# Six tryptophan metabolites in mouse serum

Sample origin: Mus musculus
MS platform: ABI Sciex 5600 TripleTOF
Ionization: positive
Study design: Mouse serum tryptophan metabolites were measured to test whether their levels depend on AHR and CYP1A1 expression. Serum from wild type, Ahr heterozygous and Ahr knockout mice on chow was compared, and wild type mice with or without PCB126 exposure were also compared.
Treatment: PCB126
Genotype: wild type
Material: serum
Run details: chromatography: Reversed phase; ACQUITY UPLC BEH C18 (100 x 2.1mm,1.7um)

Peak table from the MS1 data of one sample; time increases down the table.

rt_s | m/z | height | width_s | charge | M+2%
428 | 253.1051 | 2.1e2 | 12 | - | -
428 | 303.8841 | 1.4e2 | 14 | - | -
428 | 237.1481 | 1.2e2 | 21 | - | -
428 | 112.0063 | 1.1e2 | 14 | - | -
428 | 314.1643 | 1.0e2 | 17 | - | -
428 | 161.0116 | 8.5e1 | 17 | - | -
430 | 753.9370 | 2.5e2 | 21 | 2 | -
435 | 313.9059 | 2.5e2 | 36 | - | -
435 | 594.8497 | 1.9e2 | 24 | - | -
435 | 865.0064 | 1.9e2 | 33 | - | -
435 | 271.1165 | 1.7e2 | 21 | - | -
435 | 239.1254 | 1.7e2 | 36 | - | -
435 | 249.1097 | 1.5e2 | 21 | - | -
435 | 229.1401 | 1.3e2 | 19 | - | -
437 | 273.1676 | 1.1e3 | 24 | - | -
437 | 329.1936 | 6.5e2 | 14 | - | -
437 | 445.2774 | 4.0e2 | 12 | - | -
437 | 371.2056 | 3.3e2 | 17 | - | -
437 | 67.0212 | 3.0e2 | 183 | - | -
437 | 236.9388 | 2.7e2 | 12 | - | -
437 | 305.1577 | 2.5e2 | 21 | - | -
437 | 128.9690 | 2.4e2 | 10 | - | -
437 | 316.1833 | 2.4e2 | 10 | - | -
437 | 594.8421 | 2.4e2 | 19 | - | -
437 | 275.1239 | 2.4e2 | 12 | - | -
437 | 190.9324 | 2.2e2 | 62 | - | -
437 | 151.0367 | 2.2e2 | 19 | - | -
437 | 650.3744 | 2.0e2 | 21 | - | -
437 | 163.0755 | 1.9e2 | 12 | - | -
437 | 108.0803 | 1.6e2 | 67 | - | -
437 | 426.3095 | 1.6e2 | 43 | - | -
437 | 116.0702 | 1.5e2 | 64 | - | -
437 | 281.1372 | 1.5e2 | 19 | - | -
437 | 706.4107 | 1.4e2 | 14 | - | -
437 | 533.3265 | 1.2e2 | 21 | - | -
440 | 391.2288 | 3.5e2 | 10 | - | -
440 | 809.4744 | 3.1e2 | 14 | 2 | -
440 | 309.1314 | 2.3e2 | 26 | - | -
440 | 149.0230 | 2.1e2 | 7 | - | -
444 | 321.1317 | 1.3e3 | 21 | - | -
447 | 227.0594 | 2.0e3 | 10 | - | -
447 | 243.0314 | 1.4e3 | 10 | - | -
447 | 288.0546 | 1.1e3 | 12 | - | -
447 | 252.1090 | 8.3e2 | 10 | - | -
447 | 255.0578 | 8.3e2 | 10 | - | -
447 | 140.0677 | 7.9e2 | 10 | - | -
447 | 139.0059 | 7.9e2 | 10 | - | -
447 | 281.0550 | 7.3e2 | 10 | - | -
447 | 164.0554 | 5.3e2 | 14 | - | -
447 | 761.4412 | 5.0e2 | 14 | - | -
447 | 279.1692 | 4.5e2 | 12 | - | -
447 | 287.1463 | 3.9e2 | 24 | - | -
447 | 289.0579 | 3.7e2 | 19 | - | -
447 | 180.0330 | 3.0e2 | 10 | - | -
447 | 705.4116 | 2.7e2 | 33 | - | -
447 | 395.2619 | 1.9e2 | 38 | - | -
449 | 197.0773 | 6.8e2 | 12 | - | -
449 | 351.2390 | 6.4e2 | 17 | - | -
449 | 282.0610 | 5.6e2 | 17 | - | -
449 | 413.2664 | 5.5e2 | 14 | - | -
449 | 313.9071 | 2.7e2 | 17 | - | -
449 | 84.9940 | 2.2e2 | 26 | - | -
449 | 307.1522 | 1.8e2 | 29 | - | -
449 | 85.9404 | 1.1e2 | 50 | - | -
452 | 311.1457 | 1.1e3 | 17 | - | -
452 | 287.0558 | 9.7e2 | 14 | - | -
452 | 157.0840 | 8.5e2 | 14 | - | -
452 | 872.0151 | 4.8e2 | 19 | - | -
452 | 151.0744 | 3.8e2 | 14 | - | -
452 | 816.9776 | 3.4e2 | 17 | - | -
452 | 991.5816 | 3.3e2 | 14 | - | -
452 | 109.1002 | 3.1e2 | 12 | - | -
452 | 167.1060 | 2.5e2 | 24 | - | -
452 | 392.2871 | 2.3e2 | 33 | - | -
452 | 327.1416 | 2.1e2 | 29 | - | -
452 | 115.9630 | 2.0e2 | 211 | - | -
454 | 271.1527 | 1.4e3 | 12 | - | -
454 | 195.0995 | 1.3e3 | 10 | - | -
454 | 337.2216 | 2.3e2 | 26 | - | -
454 | 913.5277 | 2.0e2 | 14 | - | -
454 | 327.1776 | 1.7e2 | 29 | - | -
454 | 885.8460 | 1.5e2 | 36 | - | -
456 | 237.1097 | 1.1e3 | 12 | - | -
456 | 197.1159 | 6.2e2 | 12 | - | -
459 | 327.0765 | 2.2e3 | 10 | - | -
459 | 185.1141 | 1.9e3 | 10 | 1 | -
459 | 277.1027 | 1.3e3 | 19 | - | -
459 | 269.1354 | 1.2e3 | 10 | - | -
459 | 271.0861 | 8.1e2 | 12 | - | -
459 | 816.4833 | 3.8e2 | 31 | - | -
459 | 843.8279 | 2.9e2 | 12 | - | -
459 | 435.2564 | 2.8e2 | 14 | - | -
461 | 257.1356 | 6.6e2 | 188 | - | -
461 | 928.5474 | 4.5e2 | 19 | - | -
461 | 409.2777 | 3.1e2 | 10 | - | -
461 | 371.2052 | 3.1e2 | 19 | - | -
461 | 329.1571 | 2.1e2 | 64 | - | -
461 | 789.1556 | 1.5e2 | 21 | - | -
461 | 171.9925 | 1.4e2 | 105 | - | -
466 | 139.1113 | 5.6e2 | 21 | - | -
466 | 253.1431 | 2.1e2 | 50 | - | -
468 | 293.1365 | 2.4e2 | 36 | - | -
471 | 982.4892 | 2.0e3 | 10 | 1 | -
471 | 195.0991 | 1.4e3 | 10 | - | -
471 | 991.2253 | 7.7e2 | 10 | - | -
471 | 109.1008 | 3.6e2 | 10 | - | -
471 | 451.1232 | 3.1e2 | 14 | - | -
471 | 402.0342 | 2.8e2 | 10 | - | -
471 | 737.4374 | 2.7e2 | 14 | - | -
471 | 69.0121 | 9.8e1 | 21 | - | -
473 | 367.0225 | 1.4e3 | 10 | 1 | -
473 | 416.9961 | 1.4e3 | 12 | 1 | -
473 | 323.0590 | 1.3e3 | 12 | - | -
473 | 141.9580 | 8.8e2 | 183 | - | -
473 | 361.0062 | 7.9e2 | 12 | - | -
473 | 179.1059 | 7.7e2 | 14 | - | -
473 | 245.1149 | 7.4e2 | 10 | - | -
473 | 359.2037 | 5.9e2 | 36 | - | -
473 | 243.1017 | 5.1e2 | 10 | - | -
473 | 811.4806 | 5.0e2 | 12 | - | -
473 | 774.4548 | 4.9e2 | 12 | - | -
473 | 386.0546 | 4.2e2 | 14 | - | -
473 | 223.1331 | 4.2e2 | 12 | - | -
473 | 125.9861 | 3.6e2 | 10 | - | -
473 | 142.9634 | 3.3e2 | 12 | - | -
473 | 55.9340 | 3.3e2 | 178 | - | -
473 | 415.2293 | 3.1e2 | 21 | - | -
473 | 293.1965 | 2.6e2 | 38 | - | -
473 | 848.5030 | 2.6e2 | 17 | - | -
473 | 385.2198 | 2.4e2 | 17 | - | -
473 | 251.1862 | 2.2e2 | 21 | - | -
473 | 128.9702 | 1.9e2 | 26 | - | -
473 | 100.9563 | 1.5e2 | 19 | - | -
473 | 840.4892 | 1.4e2 | 19 | - | -
473 | 99.9690 | 1.2e2 | 17 | - | -
475 | 163.0750 | 1.1e3 | 14 | - | -
475 | 266.1393 | 3.2e2 | 14 | - | -
475 | 393.2955 | 1.9e2 | 36 | - | -
478 | 311.1460 | 4.9e2 | 14 | - | -
478 | 475.2883 | 4.9e2 | 14 | - | -
478 | 210.1113 | 2.3e2 | 19 | - | -
478 | 207.0992 | 1.3e2 | 38 | - | -
480 | 345.1880 | 2.2e2 | 26 | - | -
480 | 239.1263 | 1.8e2 | 57 | - | -
480 | 193.1211 | 9.7e1 | 14 | - | -
480 | 80.0488 | 7.7e1 | 26 | - | -
482 | 139.1110 | 6.5e2 | 10 | - | -
482 | 329.1577 | 4.8e2 | 12 | - | -
482 | 182.9621 | 3.0e2 | 29 | - | -
482 | 429.2449 | 2.1e2 | 21 | - | -
482 | 836.4927 | 1.9e2 | 12 | - | -
482 | 875.5230 | 1.8e2 | 17 | - | -
485 | 186.2204 | 1.8e3 | 7 | - | -
485 | 367.1399 | 1.1e3 | 7 | - | -
485 | 209.1165 | 3.4e2 | 12 | - | -
485 | 905.5312 | 2.9e2 | 10 | - | -
485 | 397.1852 | 2.2e2 | 24 | - | -
485 | 263.1247 | 1.8e2 | 24 | - | -
485 | 236.9389 | 1.8e2 | 59 | - | -
485 | 275.8892 | 1.6e2 | 31 | - | -
485 | 341.1558 | 1.4e2 | 48 | - | -
485 | 245.0764 | 1.4e2 | 14 | - | -
485 | 184.9853 | 1.4e2 | 36 | - | -
485 | 821.8657 | 1.3e2 | 14 | - | -
485 | 249.1110 | 1.1e2 | 14 | - | -
487 | 279.1202 | 1.0e2 | 14 | - | -
490 | 117.9341 | 4.2e2 | 430 | - | -
490 | 223.0936 | 2.9e2 | 19 | - | -
490 | 165.0902 | 1.9e2 | 21 | - | -
490 | 975.5731 | 1.8e2 | 19 | - | -
492 | 236.1673 | 7.2e2 | 12 | - | -
492 | 405.2466 | 1.6e2 | 12 | - | -
492 | 56.0493 | 6.7e1 | 17 | - | -
492 | 153.0533 | 6.4e1 | 14 | - | -
494 | 195.0989 | 8.4e2 | 10 | - | -
494 | 267.1199 | 7.3e2 | 14 | - | -
494 | 269.0984 | 6.4e2 | 14 | - | -
494 | 233.0778 | 6.3e2 | 10 | - | -
494 | 270.1694 | 4.2e2 | 7 | - | -
494 | 523.3071 | 3.2e2 | 12 | - | -
494 | 227.1276 | 3.0e2 | 12 | - | -
494 | 287.1458 | 1.5e2 | 19 | - | -
494 | 215.0908 | 1.5e2 | 21 | - | -
494 | 116.0703 | 1.4e2 | 62 | - | -
494 | 149.0231 | 1.3e2 | 40 | - | -
494 | 140.9944 | 9.1e1 | 29 | - | -
494 | 130.1585 | 8.8e1 | 21 | - | -
497 | 130.9658 | 1.4e3 | 185 | - | -
497 | 237.1096 | 8.1e2 | 10 | - | -
497 | 415.2261 | 4.3e2 | 10 | - | -
497 | 197.1162 | 4.3e2 | 12 | - | -
497 | 614.8367 | 4.1e2 | 14 | - | -
497 | 156.9644 | 3.8e2 | 10 | - | -
497 | 505.3348 | 2.7e2 | 24 | - | -
497 | 372.1017 | 2.7e2 | 26 | - | -
497 | 235.1312 | 2.5e2 | 17 | - | -
497 | 511.3473 | 2.2e2 | 19 | - | -
497 | 275.1612 | 1.9e2 | 24 | - | -
497 | 962.5915 | 1.9e2 | 14 | - | -
497 | 271.1155 | 1.8e2 | 40 | - | -
497 | 303.8835 | 1.7e2 | 24 | - | -
497 | 123.9632 | 1.5e2 | 24 | - | -
497 | 183.0641 | 1.5e2 | 21 | - | -
497 | 69.0110 | 1.4e2 | 38 | - | -
497 | 131.9658 | 1.4e2 | 48 | - | -
497 | 110.9600 | 1.0e2 | 26 | - | -
506 | 316.1809 | 2.1e2 | 40 | - | -
506 | 237.1473 | 1.4e2 | 36 | - | -
506 | 56.9645 | 1.1e2 | 29 | - | -
509 | 249.1107 | 5.6e2 | 33 | - | -
509 | 449.2713 | 4.1e2 | 7 | - | -
509 | 241.1426 | 3.1e2 | 7 | - | -
509 | 483.3512 | 2.4e2 | 17 | - | -
509 | 337.2224 | 2.3e2 | 57 | - | -
509 | 145.9288 | 2.1e2 | 159 | - | -
509 | 277.1421 | 1.9e2 | 12 | - | -
509 | 241.8838 | 1.8e2 | 52 | - | -
509 | 91.0135 | 1.6e2 | 17 | - | -
509 | 255.1584 | 1.4e2 | 48 | - | -
509 | 300.1476 | 1.3e2 | 17 | - | -
509 | 137.9640 | 1.3e2 | 17 | - | -
509 | 78.9984 | 1.0e2 | 17 | - | -
509 | 77.9986 | 1.0e2 | 26 | - | -
511 | 157.1217 | 9.8e2 | 7 | - | -
511 | 261.1303 | 1.3e2 | 14 | - | -
511 | 305.1552 | 1.2e2 | 31 | - | -
513 | 55.0087 | 2.8e2 | 107 | - | -
513 | 387.1994 | 1.4e2 | 29 | - | -
513 | 69.9932 | 7.4e1 | 26 | - | -
516 | 221.1151 | 1.7e2 | 21 | - | -
518 | 341.0920 | 1.7e3 | 14 | - | -
518 | 344.1009 | 3.0e2 | 12 | - | -
518 | 115.0746 | 2.1e2 | 14 | - | -
518 | 381.1864 | 2.0e2 | 12 | - | -
518 | 195.9120 | 1.2e2 | 131 | - | -
520 | 285.1022 | 1.7e3 | 12 | 1 | -
520 | 171.1009 | 1.7e3 | 7 | - | -
520 | 546.2108 | 1.6e3 | 14 | 1 | -
520 | 531.2487 | 1.2e3 | 10 | - | -
520 | 515.2778 | 1.2e3 | 14 | - | -
520 | 292.2116 | 1.2e3 | 19 | - | -
520 | 241.0738 | 9.3e2 | 14 | - | -
520 | 125.0951 | 9.2e2 | 7 | - | -
520 | 121.1007 | 8.4e2 | 10 | - | -
520 | 303.0737 | 7.6e2 | 12 | - | -
520 | 302.0712 | 7.5e2 | 19 | - | -
520 | 153.0219 | 5.5e2 | 12 | - | -
520 | 590.1750 | 5.5e2 | 14 | - | -
520 | 215.0605 | 5.3e2 | 10 | - | -
520 | 267.1215 | 5.1e2 | 7 | - | -
520 | 264.1799 | 5.0e2 | 14 | - | -
520 | 211.1326 | 4.4e2 | 12 | - | -
520 | 167.1059 | 4.3e2 | 12 | - | -
520 | 173.0775 | 3.9e2 | 14 | - | -
520 | 413.2653 | 3.8e2 | 164 | - | -
520 | 339.0454 | 3.8e2 | 14 | - | -
520 | 336.0416 | 3.8e2 | 14 | - | -
520 | 821.8699 | 3.5e2 | 26 | - | -
520 | 178.0710 | 2.8e2 | 10 | - | -
520 | 287.1431 | 1.6e2 | 38 | - | -
520 | 154.9655 | 1.4e2 | 26 | - | -
523 | 331.2088 | 1.5e3 | 17 | 1 | -
523 | 283.1520 | 1.3e3 | 12 | - | -
523 | 309.2267 | 5.0e2 | 33 | - | -
523 | 186.9561 | 3.8e2 | 102 | - | -
523 | 251.1831 | 3.6e2 | 21 | - | -
523 | 345.1870 | 2.7e2 | 10 | - | -
523 | 172.9766 | 2.7e2 | 17 | - | -
523 | 114.9704 | 2.3e2 | 50 | - | -
523 | 253.1411 | 2.3e2 | 29 | - | -
523 | 153.0904 | 2.1e2 | 31 | - | -
523 | 223.9894 | 2.0e2 | 24 | - | -
523 | 101.0594 | 1.8e2 | 12 | - | -
523 | 142.9638 | 1.6e2 | 38 | - | -
523 | 191.1053 | 1.6e2 | 26 | - | -
523 | 253.1777 | 1.4e2 | 19 | - | -
523 | 275.8863 | 1.2e2 | 19 | - | -
525 | 184.1153 | 4.4e2 | 7 | - | -
525 | 426.3110 | 3.7e2 | 24 | - | -
525 | 357.1883 | 3.1e2 | 17 | - | -
525 | 299.1503 | 3.0e2 | 12 | - | -
525 | 193.1214 | 2.6e2 | 21 | - | -
525 | 395.2643 | 2.5e2 | 29 | - | -
525 | 470.3346 | 1.4e2 | 31 | - | -
525 | 297.1650 | 1.1e2 | 26 | - | -
528 | 371.2052 | 1.6e2 | 12 | - | -
528 | 56.9641 | 8.9e1 | 14 | - | -
530 | 237.1092 | 2.3e2 | 21 | - | -
530 | 233.1138 | 1.0e2 | 38 | - | -
530 | 289.1264 | 7.5e1 | 12 | - | -
532 | 251.1257 | 4.7e2 | 10 | - | -
532 | 217.1046 | 4.0e2 | 12 | - | -
532 | 432.2660 | 2.7e2 | 7 | - | -
532 | 258.8865 | 1.9e2 | 57 | - | -
532 | 69.0080 | 1.8e2 | 17 | - | -
532 | 179.1063 | 1.7e2 | 10 | - | -
532 | 263.1273 | 1.6e2 | 24 | - | -
532 | 110.9597 | 1.6e2 | 26 | - | -
532 | 91.0133 | 1.5e2 | 57 | - | -
532 | 89.5069 | 1.5e2 | 26 | - | -
532 | 125.9634 | 1.5e2 | 40 | - | -
532 | 372.0984 | 1.4e2 | 12 | - | -
532 | 265.1420 | 1.4e2 | 24 | - | -
532 | 221.1529 | 1.1e2 | 48 | - | -
535 | 295.1513 | 1.2e3 | 12 | - | -
535 | 459.2572 | 5.1e2 | 12 | - | -
535 | 195.1000 | 3.2e2 | 10 | - | -
535 | 155.1067 | 2.1e2 | 12 | - | -
537 | 608.6560 | 8.2e2 | 7 | - | -
537 | 209.1158 | 4.2e2 | 26 | - | -
537 | 235.1676 | 1.1e2 | 24 | - | -
537 | 205.1226 | 9.7e1 | 14 | - | -
539 | 315.1412 | 1.6e2 | 14 | - | -
539 | 169.1222 | 1.5e2 | 14 | - | -
539 | 558.2822 | 1.5e2 | 14 | - | -
539 | 267.1546 | 8.7e1 | 21 | - | -
542 | 538.2793 | 1.7e3 | 12 | 1 | -
542 | 462.2679 | 8.0e2 | 10 | 1 | -
542 | 554.2462 | 5.4e2 | 10 | - | -
542 | 569.2108 | 5.2e2 | 10 | 1 | -
542 | 560.2617 | 3.8e2 | 14 | - | -
542 | 533.3295 | 2.9e2 | 26 | - | -
542 | 537.3235 | 2.7e2 | 21 | - | -
542 | 417.1639 | 2.7e2 | 14 | - | -
542 | 303.8840 | 2.0e2 | 57 | - | -
542 | 570.3387 | 2.0e2 | 12 | - | -
542 | 355.1705 | 1.8e2 | 12 | - | -
542 | 483.3525 | 1.6e2 | 48 | - | -
542 | 325.1633 | 1.3e2 | 17 | - | -
542 | 360.2079 | 1.3e2 | 24 | - | -
542 | 153.0529 | 7.3e1 | 21 | - | -
544 | 335.1253 | 5.5e2 | 143 | - | -
544 | 293.1358 | 4.0e2 | 10 | - | -
544 | 337.1620 | 4.0e2 | 21 | - | -
544 | 429.2447 | 3.4e2 | 14 | - | -
544 | 374.2209 | 3.3e2 | 10 | - | -
544 | 159.9632 | 2.9e2 | 178 | - | -
544 | 271.1175 | 2.9e2 | 26 | - | -
544 | 336.1284 | 2.9e2 | 26 | - | -
544 | 61.0070 | 2.6e2 | 48 | - | -
544 | 236.1671 | 2.5e2 | 45 | - | -
544 | 239.0900 | 2.1e2 | 24 | - | -
544 | 358.2014 | 1.8e2 | 19 | - | -
544 | 53.8445 | 1.8e2 | 50 | - | -
544 | 62.0238 | 1.6e2 | 21 | - | -
544 | 98.9831 | 1.6e2 | 24 | - | -
544 | 396.2632 | 1.3e2 | 36 | - | -
544 | 385.2216 | 1.2e2 | 24 | - | -
544 | 82.0135 | 7.6e1 | 21 | - | -
547 | 297.1673 | 4.1e2 | 10 | - | -
547 | 84.9593 | 3.8e2 | 169 | - | -
547 | 81.9370 | 2.2e2 | 157 | - | -
547 | 100.9565 | 2.2e2 | 19 | - | -
547 | 367.2062 | 2.1e2 | 12 | - | -
547 | 108.9614 | 1.8e2 | 17 | - | -
547 | 327.1427 | 1.8e2 | 21 | - | -
547 | 275.8889 | 1.8e2 | 26 | - | -
547 | 128.9688 | 1.5e2 | 62 | - | -
547 | 341.1583 | 1.5e2 | 24 | - | -
547 | 201.0732 | 1.3e2 | 17 | - | -
547 | 305.1380 | 9.4e1 | 12 | - | -
549 | 345.1855 | 1.3e2 | 33 | - | -
551 | 222.1465 | 3.4e2 | 10 | - | -
554 | 139.1118 | 2.9e2 | 17 | - | -
554 | 447.1262 | 2.2e2 | 14 | - | -
554 | 415.2308 | 1.5e2 | 45 | - | -
554 | 179.1060 | 1.3e2 | 10 | - | -
554 | 368.2678 | 1.2e2 | 26 | - | -
554 | 87.9364 | 7.7e1 | 21 | - | -
556 | 498.2882 | 8.7e2 | 10 | - | -
556 | 516.2967 | 6.3e2 | 10 | - | -
556 | 539.2818 | 4.6e2 | 10 | - | -
556 | 297.1666 | 4.2e2 | 19 | - | -
556 | 454.3041 | 4.0e2 | 10 | - | -
556 | 373.1853 | 3.8e2 | 12 | - | -
556 | 190.9323 | 3.5e2 | 38 | - | -
556 | 309.1693 | 3.1e2 | 10 | - | -
556 | 313.1392 | 2.7e2 | 12 | - | -
556 | 985.4917 | 2.5e2 | 10 | - | -
556 | 253.1420 | 2.3e2 | 19 | - | -
556 | 305.1584 | 2.2e2 | 26 | - | -
556 | 274.1709 | 2.2e2 | 21 | - | -
556 | 484.3502 | 1.6e2 | 33 | - | -
556 | 56.9641 | 1.3e2 | 24 | - | -
556 | 77.9977 | 9.8e1 | 31 | - | -
558 | 281.1364 | 3.3e2 | 12 | - | -
558 | 277.1397 | 3.0e2 | 21 | - | -
558 | 252.1573 | 2.1e2 | 17 | - | -
558 | 984.9106 | 1.9e2 | 21 | - | -
558 | 936.3328 | 1.9e2 | 19 | - | -
558 | 277.1027 | 1.7e2 | 38 | - | -
561 | 281.1724 | 1.1e3 | 14 | 1 | -
561 | 875.1049 | 9.4e2 | 14 | - | -
561 | 874.9804 | 8.4e2 | 14 | - | -
561 | 777.8732 | 6.8e2 | 12 | - | -
561 | 777.7619 | 6.3e2 | 12 | 3 | -
561 | 874.8578 | 5.6e2 | 17 | 2 | -
561 | 778.2071 | 4.3e2 | 14 | - | -
561 | 777.6490 | 3.8e2 | 14 | 3 | -
561 | 999.8324 | 3.8e2 | 14 | - | -
